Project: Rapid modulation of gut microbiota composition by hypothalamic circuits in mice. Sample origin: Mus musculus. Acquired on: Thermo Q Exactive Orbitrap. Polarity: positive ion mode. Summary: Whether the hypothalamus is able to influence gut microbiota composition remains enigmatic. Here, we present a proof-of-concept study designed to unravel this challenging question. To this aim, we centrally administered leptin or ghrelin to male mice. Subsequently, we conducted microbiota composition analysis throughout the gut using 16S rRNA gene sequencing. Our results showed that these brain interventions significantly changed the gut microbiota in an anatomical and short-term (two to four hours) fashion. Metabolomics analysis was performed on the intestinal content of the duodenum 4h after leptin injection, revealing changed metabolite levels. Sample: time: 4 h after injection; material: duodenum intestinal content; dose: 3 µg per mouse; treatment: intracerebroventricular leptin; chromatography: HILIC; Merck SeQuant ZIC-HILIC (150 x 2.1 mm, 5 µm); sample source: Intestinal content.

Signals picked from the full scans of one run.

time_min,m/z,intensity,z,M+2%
6.91,160.1330,8.8e5,-,-
6.91,82.0481,4.5e5,-,-
6.91,216.1592,3.5e5,-,-
6.91,202.1436,3.3e5,-,-
6.91,67.0418,3.2e5,-,-
6.91,130.1225,2.3e5,-,-
6.91,876.5571,1.7e5,1,-
6.91,86.0962,1.5e5,-,-
6.91,83.0458,8.2e4,-,-
6.91,455.3218,7.2e4,-,-
6.91,83.0747,5.4e4,-,-
6.91,247.1651,4.4e4,-,-
6.91,169.0969,3.8e4,-,-
6.91,280.2627,3.6e4,-,-
6.91,83.0846,3.1e4,-,-
6.96,342.2381,7.3e5,1,-
6.96,376.2249,2.6e5,-,-
6.96,534.3450,2.5e5,-,-
6.96,122.0963,1.5e5,-,-
7.02,84.0573,1.4e6,1,-
7.02,344.2062,7.9e5,-,-
7.02,880.5898,3.8e5,1,-
7.02,533.2914,2.7e5,-,-
7.02,70.0652,1.4e5,-,-
7.02,441.3062,1.3e5,-,-
7.02,429.3059,7.9e4,-,-
7.02,533.4141,5.0e4,-,-
7.02,256.2632,4.8e4,-,-
7.02,154.0610,4.1e4,-,-
7.02,302.1957,4.0e4,-,-
7.02,226.1181,3.6e4,-,-
7.02,231.5707,3.1e4,-,-
7.07,462.2664,1.2e6,1,4
7.07,536.3244,8.8e5,-,-
7.07,330.2381,7.0e5,-,-
7.07,852.5588,3.2e5,1,-
7.07,133.3296,2.8e5,-,-
7.07,532.9943,1.0e5,-,-
7.07,226.6581,8.3e4,-,-
7.07,133.5803,8.1e4,-,-
7.07,230.1384,7.1e4,-,-
7.07,129.0729,6.5e4,-,-
7.07,570.2188,3.7e4,-,-
7.07,337.2520,3.5e4,-,-
7.13,318.2997,7.8e5,-,-
7.13,516.3385,1.5e5,-,-
7.13,516.2584,1.0e5,-,-
7.13,84.0442,9.9e4,-,-
7.13,369.3510,7.4e4,-,-
7.13,516.3499,4.5e4,-,-
7.18,279.1698,6.5e5,-,-
7.18,533.3585,5.7e5,1,-
7.18,427.2911,2.1e5,-,-
7.18,362.2094,1.6e5,-,-
7.18,533.6628,8.2e4,-,-
7.23,415.2910,3.0e5,-,-
7.23,533.3914,1.8e5,-,-
7.23,189.1232,1.5e5,-,-
7.23,144.0807,1.5e5,-,-
7.23,501.2874,5.6e4,-,-
7.29,162.0581,1.7e6,-,-
7.29,60.0446,1.4e6,-,-
7.29,531.3094,1.3e6,1,-
7.29,550.3509,3.0e5,-,-
7.29,130.0498,2.5e5,-,-
7.29,496.2714,1.7e5,-,-
7.29,62.0432,1.5e5,-,-
7.29,514.2822,1.4e5,-,-
7.29,166.0804,3.3e4,-,-
7.34,224.0947,7.6e5,-,-
7.34,74.0964,6.9e5,-,-
7.34,304.1749,4.7e5,-,-
7.34,812.5425,2.6e5,-,-
7.34,166.0531,2.4e5,-,-
7.34,314.2068,2.1e5,-,-
7.34,83.0671,8.9e4,-,-
7.34,62.0369,3.8e4,-,-
7.40,114.0913,1.7e6,-,-
7.40,146.1174,8.7e5,-,-
7.40,514.1598,8.7e5,-,-
7.40,376.2223,3.6e5,1,-
7.40,350.1009,3.5e5,-,-
7.40,112.0504,2.6e5,-,-
7.40,276.1800,2.2e5,-,-
7.40,274.1754,1.9e5,-,-
7.40,160.1885,1.6e5,-,-
7.40,160.1225,1.3e5,-,-
7.40,173.0920,1.1e5,-,-
7.40,814.5525,9.0e4,-,-
7.40,447.2622,7.6e4,-,-
7.40,127.0865,7.3e4,-,-
7.40,142.0861,6.6e4,-,-
7.40,93.0447,5.1e4,-,-
7.40,181.0717,3.9e4,-,-
7.45,788.5425,1.6e6,1,15
7.45,130.1589,1.2e6,1,-
7.45,233.1491,9.7e5,-,-
7.45,263.1421,7.1e5,-,-
7.45,328.2225,5.5e5,1,-
7.45,116.0705,5.4e5,-,-
7.45,161.1302,4.3e5,-,-
7.45,535.3216,3.6e5,-,-
7.45,221.0951,3.1e5,-,-
7.45,297.1259,3.0e5,-,-
7.45,171.1489,1.9e5,-,-
7.45,202.0894,1.9e5,-,-
7.45,79.0416,1.4e5,-,-
7.45,122.0599,1.1e5,-,-
7.45,203.1388,1.0e5,-,-
7.45,113.0344,1.0e5,-,-
7.45,148.0967,9.6e4,-,-
7.45,147.0763,5.7e4,-,-
7.51,222.0966,9.8e5,-,-
7.51,204.0869,5.8e5,-,-
7.51,88.0392,3.6e5,-,-
7.51,128.0818,3.4e5,-,-
7.51,83.0644,3.4e5,-,-
7.51,70.0652,3.3e5,-,-
7.51,64.0159,2.9e5,-,-
7.51,160.1863,2.7e5,-,-
7.51,86.0599,2.4e5,-,-
7.51,100.1110,2.4e5,-,-
7.51,142.1225,1.5e5,-,-
7.51,163.0615,1.2e5,-,-
7.51,150.0583,1.2e5,-,-
7.51,144.0655,1.2e5,-,-
7.51,139.0865,1.2e5,-,-
7.51,131.5334,1.1e5,-,-
7.51,111.0201,1.1e5,-,-
7.51,82.0526,8.3e4,-,-
7.51,129.1020,7.3e4,-,-
7.51,69.0448,7.1e4,-,-
7.56,204.0433,1.3e6,-,-
7.56,204.1047,8.4e5,-,-
7.56,110.0199,7.7e5,-,-
7.56,265.1540,6.8e5,-,-
7.56,533.2921,5.9e5,-,-
7.56,401.2753,4.8e5,-,-
7.56,633.4890,2.4e5,-,-
7.56,101.0709,2.3e5,-,-
7.56,128.1069,1.9e5,-,-
7.56,85.0253,1.4e5,-,-
7.56,106.0525,1.0e5,-,-
7.56,115.0864,9.5e4,-,-
7.56,108.0575,9.3e4,-,-
7.61,144.1018,1.6e6,-,-
7.61,535.3048,1.2e6,-,-
7.61,316.2223,8.5e5,-,-
7.61,196.0963,7.0e5,-,-
7.61,100.1114,6.4e5,-,-
7.61,126.0549,5.4e5,-,-
7.61,532.2939,4.7e5,-,-
7.61,638.3290,3.7e5,-,-
7.61,124.0756,3.5e5,-,-
7.61,388.2531,9.3e4,-,-
7.61,179.0634,8.7e4,-,-
7.61,760.5752,6.7e4,-,-
7.61,72.0444,5.1e4,-,-
7.67,204.1072,9.7e5,-,-
7.67,83.0804,5.0e5,-,-
7.67,500.3035,4.4e5,-,-
7.67,517.3296,2.8e5,-,-
7.67,138.0912,1.5e5,-,-
7.67,83.0689,1.1e5,-,-
7.67,162.1119,1.0e5,-,-
7.67,174.1278,9.3e4,-,-
7.67,130.0611,5.1e4,-,-
7.72,130.1086,1.6e6,-,-
7.72,104.0706,1.4e6,-,-
7.72,182.0810,1.2e6,-,-
7.72,146.9802,1.1e6,-,-
7.72,768.5535,1.0e6,-,-
7.72,88.0756,9.2e5,-,-
7.72,218.1380,6.8e5,-,-
7.72,122.0963,3.2e5,-,-
7.72,141.1134,2.6e5,-,-
7.72,334.1796,2.6e5,-,-
7.72,348.1950,2.0e5,-,-
7.72,195.1227,2.0e5,-,-
7.72,79.9897,1.7e5,-,-
7.72,113.0709,1.0e5,-,-
7.72,125.0710,1.0e5,-,-
7.72,62.0602,9.3e4,-,-
7.78,302.2073,8.6e5,-,-
7.78,105.1037,7.8e5,-,-
7.78,181.0969,3.1e5,-,-
7.78,784.5846,2.1e5,1,-
7.78,158.1176,1.5e5,-,-
7.83,215.1392,1.2e6,-,-
7.83,122.0269,7.1e5,-,-
7.88,268.1041,4.8e5,-,-
7.88,61.0286,1.8e5,-,-
7.88,197.0008,1.2e5,-,-
7.94,104.1134,1.5e6,-,-
7.94,207.1126,1.5e6,-,-
7.94,217.1544,1.3e6,-,-
7.94,316.2231,1.1e6,1,-
7.94,76.0757,1.1e6,-,-
7.94,182.9851,9.7e5,-,-
7.94,83.0811,2.7e5,-,-
7.99,512.3438,2.0e5,-,-
7.99,445.3012,1.5e5,-,-
7.99,344.2283,9.8e4,-,-
7.99,433.2466,7.6e4,-,-
8.05,253.2120,6.9e5,-,-
8.10,104.1358,1.6e6,-,-
8.10,263.1398,6.0e5,-,-
8.21,87.1748,1.1e6,-,-
8.21,742.5743,4.3e5,1,-
8.21,258.1081,3.8e5,-,-
8.21,770.6012,9.7e4,-,-
8.21,130.0498,6.4e4,-,-
8.27,61.0399,1.0e6,-,-
8.27,87.6213,1.3e5,-,-
8.27,443.2862,1.3e5,-,-
8.27,184.0725,1.3e5,-,-
8.27,196.8986,6.6e4,-,-
8.32,175.1100,1.5e6,-,-
8.32,772.5838,1.3e6,1,22
8.32,144.0807,1.2e6,-,-
8.32,87.5102,9.4e5,-,-
8.32,103.0542,8.3e5,-,-
8.32,118.0650,5.3e5,-,-
8.32,744.5533,2.9e5,1,-
8.32,189.6401,2.7e5,-,-
8.32,84.2820,1.9e5,-,-
8.32,91.0537,1.9e5,-,-
8.32,77.0380,1.6e5,-,-
8.32,196.6479,1.6e5,-,-
8.32,184.0649,1.0e5,-,-
8.38,295.1648,9.6e5,-,-
8.38,744.5896,5.3e5,1,-
8.38,800.6149,4.2e5,1,-
8.38,374.2280,3.8e5,-,-
8.38,346.2338,3.2e5,-,-
8.38,334.1789,2.7e5,-,-
8.38,746.5675,2.6e5,-,-
8.38,84.6196,2.5e5,-,-
8.38,431.2867,1.2e5,-,-
8.43,290.1591,1.6e6,-,-
8.43,148.1330,1.4e6,-,-
8.43,336.1911,1.3e6,-,-
8.43,74.0963,6.7e5,-,-
8.43,129.1047,4.0e5,-,-
8.43,736.5748,4.0e5,-,-
8.43,720.5886,2.8e5,-,-
8.43,815.6312,1.8e5,-,-
8.43,362.2168,1.5e5,-,-
8.43,695.3764,1.2e5,-,-
8.43,130.5333,9.2e4,-,-
8.49,144.9820,1.3e6,-,-
8.49,191.0847,1.0e6,-,-
8.49,215.1388,1.0e6,-,-
8.49,442.2655,8.8e5,-,-
8.49,425.2752,7.9e5,-,-
8.49,530.2966,6.6e5,-,-
8.49,385.2438,6.5e5,1,-
8.49,399.2596,5.2e5,-,-
8.49,134.0810,5.1e5,-,-
8.49,414.2337,4.9e5,-,-
8.49,141.1132,3.5e5,-,-
8.49,526.3139,2.7e5,-,-
8.49,144.1020,2.1e5,-,-
8.49,816.6453,1.4e5,-,-
8.49,124.0587,1.4e5,-,-
8.49,84.0662,1.3e5,-,-
8.49,143.1178,1.2e5,-,-
8.49,184.9854,1.2e5,-,-
8.49,353.3239,1.2e5,-,-
8.49,83.0702,8.6e4,-,-
8.54,100.0756,1.4e6,-,-
8.54,209.0918,1.1e6,-,-
8.54,204.1187,1.1e6,-,-
8.54,810.5995,8.5e5,1,-
8.54,115.0631,8.0e5,-,-
8.54,138.1218,7.3e5,-,-
8.54,529.3338,6.6e5,-,-
8.54,92.0016,6.4e5,-,-
8.54,146.9803,6.2e5,-,-
8.54,429.2702,6.1e5,-,-
8.54,320.1632,6.0e5,-,-
8.54,500.3071,6.0e5,1,-
8.54,204.1127,4.9e5,-,-
8.54,75.0310,4.8e5,-,-
8.54,72.0808,4.0e5,-,-
8.54,463.2546,3.2e5,-,-
8.54,85.0283,3.1e5,-,-
8.54,122.0963,2.7e5,-,-
8.54,647.3928,2.2e5,-,-
8.54,69.0691,1.6e5,-,-
8.54,392.2174,1.6e5,-,-
8.54,314.2071,1.5e5,-,-
8.54,403.2368,1.3e5,-,-
8.54,842.6618,1.2e5,-,-
8.54,380.2172,1.1e5,-,-
8.54,96.0443,1.1e5,-,-
8.54,109.0222,9.7e4,-,-
8.59,360.1911,1.4e6,1,-
8.59,360.2120,1.0e6,-,-
8.59,182.9849,7.2e5,-,-
8.59,110.0200,7.0e5,-,-
8.59,150.0774,6.2e5,-,-
8.59,60.0446,5.5e5,-,-
8.59,417.2700,4.1e5,-,-
8.59,456.2812,3.5e5,-,-
8.59,70.0652,3.0e5,-,-
8.59,92.0024,3.0e5,-,-
8.59,530.2532,2.9e5,-,-
8.59,417.2162,2.8e5,-,-
8.59,484.3122,2.6e5,-,-
8.59,128.1070,1.7e5,-,-
8.59,870.6933,1.4e5,-,-
8.59,458.2973,1.3e5,-,-
8.59,76.0757,1.2e5,-,-
8.59,190.1074,1.2e5,-,-
8.59,364.1884,1.2e5,-,-
8.59,488.3077,1.1e5,-,-
8.59,102.1277,1.0e5,-,-
8.59,449.2409,9.3e4,-,-
8.59,96.0574,9.1e4,-,-
8.59,131.5334,8.5e4,-,-
8.65,813.6835,1.5e6,1,15
8.65,74.0964,1.2e6,-,-
8.65,811.6675,8.3e5,-,-
8.65,88.0757,6.2e5,-,-
8.65,126.0661,5.9e5,-,-
8.65,112.0505,5.0e5,-,-
8.65,516.3000,2.7e5,-,-
8.65,111.0202,6.5e4,-,-
8.70,470.2966,1.1e6,-,-
8.70,130.0974,9.5e5,-,-
8.70,553.2937,9.3e5,-,-
8.70,295.1648,7.1e5,-,-
8.70,759.6344,4.1e5,1,-
8.70,785.6521,3.7e5,-,-
8.70,407.2283,3.7e5,-,-
8.70,235.1108,3.6e5,-,-
8.70,231.1701,3.5e5,-,-
8.70,83.0811,2.7e5,-,-
8.70,531.3095,2.5e5,-,-
8.70,831.6937,2.1e5,-,-
8.70,787.6653,2.1e5,1,-
8.70,101.0708,1.1e5,-,-
8.70,156.1383,8.6e4,-,-
8.70,88.1120,7.7e4,-,-
8.76,173.1284,1.4e6,-,-
8.76,731.6052,1.3e6,1,-
8.76,318.2018,1.2e6,-,-
8.76,403.2545,9.2e5,1,-
8.76,717.5890,8.7e5,-,-
8.76,302.1494,6.9e5,-,-
8.76,300.1914,6.0e5,1,-
8.76,141.1233,4.4e5,-,-
8.76,184.0644,3.4e5,-,-
8.76,330.2019,2.9e5,-,-
8.76,444.2811,2.1e5,-,-
8.76,131.1179,2.0e5,-,-
8.76,73.0760,1.0e5,-,-
8.76,457.2461,1.0e5,-,-
8.76,157.0969,8.5e4,-,-
8.76,81.0252,6.4e4,-,-
8.81,359.2283,7.8e5,1,-
8.81,208.1000,7.5e5,-,-
8.81,67.0418,5.3e5,-,-
8.81,719.5681,4.6e5,-,-
8.81,72.0808,4.0e5,-,-
8.81,415.2544,3.8e5,-,-
8.81,350.1739,3.0e5,-,-
8.81,246.1332,2.8e5,-,-
8.81,618.3844,1.8e5,-,-
8.81,399.2964,1.2e5,-,-
8.81,106.0525,9.6e4,-,-
8.81,174.1276,8.7e4,-,-
8.81,405.2131,8.2e4,-,-
8.81,170.1175,8.2e4,-,-
8.81,136.0755,8.1e4,-,-
8.81,86.0235,6.2e4,-,-
8.87,146.0600,1.5e6,-,-
8.87,159.0915,9.1e5,1,-
8.87,161.1364,7.7e5,-,-
8.87,118.0650,6.1e5,-,-
8.87,130.1086,5.2e5,-,-
8.87,377.1850,9.4e4,-,-
8.92,60.0640,1.6e6,-,-
8.92,416.2496,1.3e6,-,-
8.92,184.0721,5.5e5,-,-
8.92,267.1335,4.9e5,-,-
8.92,60.0810,4.0e5,-,-
8.92,391.2003,3.9e5,-,-
8.92,389.2390,3.6e5,-,-
8.92,189.1232,3.6e5,-,-
8.92,352.1862,2.6e5,-,-
8.92,346.1968,2.5e5,-,-
8.92,204.0866,2.0e5,-,-
8.92,306.1478,1.2e5,-,-
8.92,344.2275,1.2e5,-,-
8.92,354.3362,1.1e5,-,-
8.92,213.9826,9.7e4,-,-
8.92,388.2536,9.1e4,-,-
8.92,172.9563,8.6e4,-,-
